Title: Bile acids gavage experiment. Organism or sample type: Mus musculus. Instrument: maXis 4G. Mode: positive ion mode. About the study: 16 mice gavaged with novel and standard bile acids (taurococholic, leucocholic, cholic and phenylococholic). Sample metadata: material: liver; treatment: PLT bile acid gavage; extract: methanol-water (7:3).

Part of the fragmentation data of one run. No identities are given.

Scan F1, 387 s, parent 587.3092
strong (>30%): 531.245 104.111
medium (5-30%): 184.074 532.243 497.192
weak (<5%): 146.982 86.103 550.331 407.253 568.334

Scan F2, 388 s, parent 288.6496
strong (>30%): 184.075
medium (5-30%): 216.981 190.963 104.110 240.101 125.002 149.013 228.980 131.005 180.957

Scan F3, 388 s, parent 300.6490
strong (>30%): 184.074 104.111
medium (5-30%): 228.975 86.103 256.002 149.014 191.035 216.980 246.994 240.098

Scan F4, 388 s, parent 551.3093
strong (>30%): 104.111 184.075
medium (5-30%): 240.097 505.233 497.197 105.114 459.249 506.239 502.337 479.184

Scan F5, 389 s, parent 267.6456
strong (>30%): 184.074 125.004 216.978 190.963
medium (5-30%): 86.101 181.026 131.006 162.948 228.976 240.101

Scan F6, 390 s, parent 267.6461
strong (>30%): 184.074 216.986
medium (5-30%): 125.001 154.941 190.962 181.025 240.099 198.964 86.104 180.958

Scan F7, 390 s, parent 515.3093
strong (>30%): 459.245 146.984 313.273
medium (5-30%): 184.076 460.253 86.101 240.099 104.112 164.995
weak (<5%): 314.273

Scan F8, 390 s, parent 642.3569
strong (>30%): 339.286 188.093
medium (5-30%): 340.289 220.037 283.016 558.313 152.075 140.074 122.061 265.004

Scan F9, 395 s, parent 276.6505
strong (>30%): 184.074 104.111 228.975
medium (5-30%): 216.978 125.003 198.967 190.967 149.013 163.015 131.006

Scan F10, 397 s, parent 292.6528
strong (>30%): 184.074 104.110 216.978
medium (5-30%): 228.978 149.015 125.004 240.098 86.102 246.987 162.947

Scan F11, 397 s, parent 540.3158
strong (>30%): 104.111 184.075
medium (5-30%): 483.245 459.244 313.275 478.328 105.117 540.313 528.341 509.266

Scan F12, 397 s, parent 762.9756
strong (>30%): 518.323 104.110 184.072
medium (5-30%): 519.322 760.584 185.076 459.246 612.202 520.317 184.022

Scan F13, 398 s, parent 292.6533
strong (>30%): 184.075 228.980 104.111 125.001
medium (5-30%): 216.976 162.948 190.965 167.022 112.996 240.101

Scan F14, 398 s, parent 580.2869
strong (>30%): 104.112 184.075
medium (5-30%): 216.980 105.115 449.191 534.275 331.214 176.992 535.284 437.190

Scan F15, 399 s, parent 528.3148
strong (>30%): 104.111 184.074 240.102
medium (5-30%): 339.290 478.330 146.983 528.316 86.104 185.079 518.316

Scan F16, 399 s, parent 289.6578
strong (>30%): 184.074
medium (5-30%): 228.979 216.979 240.100 104.111 190.964 198.969 112.995 136.935 131.004

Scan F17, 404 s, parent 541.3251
strong (>30%): 485.261 104.111
medium (5-30%): 184.075 486.262 483.241 146.986 339.285 504.345
weak (<5%): 240.099 541.333

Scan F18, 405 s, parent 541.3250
strong (>30%): 485.262 104.111
medium (5-30%): 486.265 184.074 504.344 339.287 541.327 146.984
weak (<5%): 86.102 483.244

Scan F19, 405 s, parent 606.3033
strong (>30%): 104.111 504.272
medium (5-30%): 184.072 475.211 560.294 606.307 254.993 445.200 501.221 339.219

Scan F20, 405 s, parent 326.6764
strong (>30%): 184.075
medium (5-30%): 216.977 104.112 240.099 228.977 149.011 210.967 254.992 112.994 192.966

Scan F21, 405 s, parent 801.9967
strong (>30%): 544.334 104.112
medium (5-30%): 545.347 522.355 485.260 544.289 105.112 518.330
weak (<5%): 536.372 802.002

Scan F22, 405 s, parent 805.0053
strong (>30%): 544.337 545.340 104.110
medium (5-30%): 485.258 523.353 546.342 184.076 522.353
weak (<5%): 547.340 518.336

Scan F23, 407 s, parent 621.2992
strong (>30%): 361.275 283.013 184.072 363.287 104.110 441.232 362.277
medium (5-30%): 619.394 335.065 518.320

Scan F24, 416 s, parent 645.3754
strong (>30%): 341.305 188.093
medium (5-30%): 342.307 560.331 152.072 294.072 220.036 542.316 122.063 140.072

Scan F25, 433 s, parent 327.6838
strong (>30%): 184.074
medium (5-30%): 104.111 228.985 112.993 244.022 190.965 224.104 198.968 136.938 240.100

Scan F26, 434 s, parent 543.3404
strong (>30%): 487.276 104.111
medium (5-30%): 488.279 146.984 506.356 341.302 543.341
weak (<5%): 240.097 506.294 184.076

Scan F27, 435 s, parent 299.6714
strong (>30%): 184.074
medium (5-30%): 216.977 104.111 192.959 190.966 198.973 112.992 149.016 180.960 228.977

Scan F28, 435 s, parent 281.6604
strong (>30%): 184.074 104.112 216.978 228.979
medium (5-30%): 190.963 112.996 131.008 136.932 198.969 95.093

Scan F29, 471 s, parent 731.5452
strong (>30%): 377.264 184.075
medium (5-30%): 378.267
weak (<5%): 379.268 185.077 125.003 478.326

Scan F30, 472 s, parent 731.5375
strong (>30%): 377.264 184.074
medium (5-30%): 378.268
weak (<5%): 379.275 185.078 339.285 125.004

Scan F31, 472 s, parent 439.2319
strong (>30%): 337.204 319.194
medium (5-30%): 338.208 355.221 320.198 132.988 356.223 98.984 216.001 255.953

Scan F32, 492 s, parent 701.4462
strong (>30%): 184.074 373.209
medium (5-30%): 374.212 339.287
weak (<5%): 185.076 125.003 375.214 371.192 364.254 313.271

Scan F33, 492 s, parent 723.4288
strong (>30%): 373.210
medium (5-30%): 374.210 184.075 375.219
weak (<5%): 367.194 666.487 395.293 542.480 164.005 146.984

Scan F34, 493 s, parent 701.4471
strong (>30%): 184.074 373.209
medium (5-30%): 374.214 185.078 339.286
weak (<5%): 375.212 125.005 368.198 137.056

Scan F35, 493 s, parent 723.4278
strong (>30%): 373.210
medium (5-30%): 184.075 374.214 394.288 666.487 164.011
weak (<5%): 395.301 395.197 361.283 375.215

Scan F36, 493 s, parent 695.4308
strong (>30%): 367.191
medium (5-30%): 184.077 368.197 367.152
weak (<5%): 300.201 373.203 369.196 351.233 177.114 137.057

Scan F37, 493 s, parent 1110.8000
strong (>30%): 782.563 783.567
medium (5-30%): 784.577 757.559 756.559 599.488 783.504
weak (<5%): 723.495 373.208 784.482

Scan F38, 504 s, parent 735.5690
strong (>30%): 184.074 379.280
medium (5-30%): 380.283 185.077
weak (<5%): 381.287 735.573 377.265

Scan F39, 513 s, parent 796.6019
strong (>30%): 184.074
medium (5-30%): 146.982 191.122 147.103 185.077 653.540 652.538 505.388 487.207 158.963

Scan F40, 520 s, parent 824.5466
strong (>30%): 184.076
medium (5-30%): 697.471 186.076 756.568 767.453 769.479 270.978 191.124 147.102 487.268

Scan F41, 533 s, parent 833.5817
strong (>30%): 184.075 146.985
medium (5-30%): 649.521 773.502 829.558 770.477 646.483 647.504 775.509 650.501

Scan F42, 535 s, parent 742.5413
strong (>30%): 184.075
medium (5-30%): 601.524 313.274 603.526 185.075 307.271 602.523 161.119 295.147 599.509

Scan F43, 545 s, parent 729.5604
strong (>30%): 184.075
medium (5-30%): 385.234 339.286
weak (<5%): 386.234 164.010 390.271 185.073 668.510 184.024 265.260

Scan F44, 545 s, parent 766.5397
strong (>30%): 184.074
medium (5-30%): 185.076 625.517 164.006 623.484
weak (<5%): 186.082 146.982 626.486 120.971 339.285

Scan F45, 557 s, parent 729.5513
strong (>30%): 184.074
medium (5-30%): 339.288 727.568 147.107 164.010 365.303 359.211 185.075 542.489 414.241

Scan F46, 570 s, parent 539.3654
strong (>30%): 539.369
medium (5-30%): 237.108 311.293 135.006 312.305 221.188 352.142 299.299 284.292 242.921

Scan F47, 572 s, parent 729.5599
strong (>30%): 184.075
medium (5-30%): 359.219 339.287 337.270 135.121 219.149 109.108 683.496 145.126 191.129

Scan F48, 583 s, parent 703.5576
strong (>30%): 184.074 339.285
medium (5-30%): 185.077 340.294 313.274 226.952 279.264 364.265
weak (<5%): 95.090 308.294

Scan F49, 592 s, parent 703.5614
strong (>30%): 184.074
medium (5-30%): 339.290 185.079 340.289 226.947 335.220
weak (<5%): 158.962 563.535 703.559 364.263

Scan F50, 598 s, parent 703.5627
strong (>30%): 184.073
medium (5-30%): 339.287 333.203 703.559 340.288 226.948 185.079 335.214
weak (<5%): 193.084 701.560

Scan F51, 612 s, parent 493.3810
strong (>30%): 493.385
medium (5-30%): 240.912 135.005 179.070 212.133 132.987 191.099
weak (<5%): 240.874 280.902 227.087

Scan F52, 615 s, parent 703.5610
strong (>30%): 184.075 226.948 333.196
medium (5-30%): 335.219 703.551 339.284 701.537 181.082 185.080 279.270

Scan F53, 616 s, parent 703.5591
strong (>30%): 184.075 335.216 703.553
medium (5-30%): 339.286 333.202 701.548 226.946 369.346 279.264 644.526

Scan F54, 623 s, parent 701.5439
strong (>30%): 333.200 184.075 701.547
medium (5-30%): 226.953 335.214 334.201 339.291 135.007 185.080 699.525

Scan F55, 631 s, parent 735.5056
strong (>30%): 184.073 667.529
medium (5-30%): 270.981 185.078 733.570 349.173 124.990 427.132 351.215 285.132

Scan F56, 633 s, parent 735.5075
strong (>30%): 184.074 667.520
medium (5-30%): 270.976 135.003 341.307 668.527 185.076 237.106 226.953 311.167

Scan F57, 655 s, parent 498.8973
strong (>30%): 226.953 158.966
medium (5-30%): 90.982 123.043 227.952 237.112 161.019 497.281 162.059 103.017

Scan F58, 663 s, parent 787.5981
strong (>30%): 184.075
medium (5-30%): 146.984 164.012 251.132 314.998 312.046 311.006 557.484 148.986 185.079

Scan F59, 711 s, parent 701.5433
strong (>30%): 333.201 701.544
medium (5-30%): 334.205 226.949 335.212
weak (<5%): 362.920 336.226 135.005 294.936 335.164

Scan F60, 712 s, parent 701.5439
strong (>30%): 333.201 701.548
medium (5-30%): 334.206 226.953
weak (<5%): 335.216 184.070 362.921 699.597 158.964 294.944
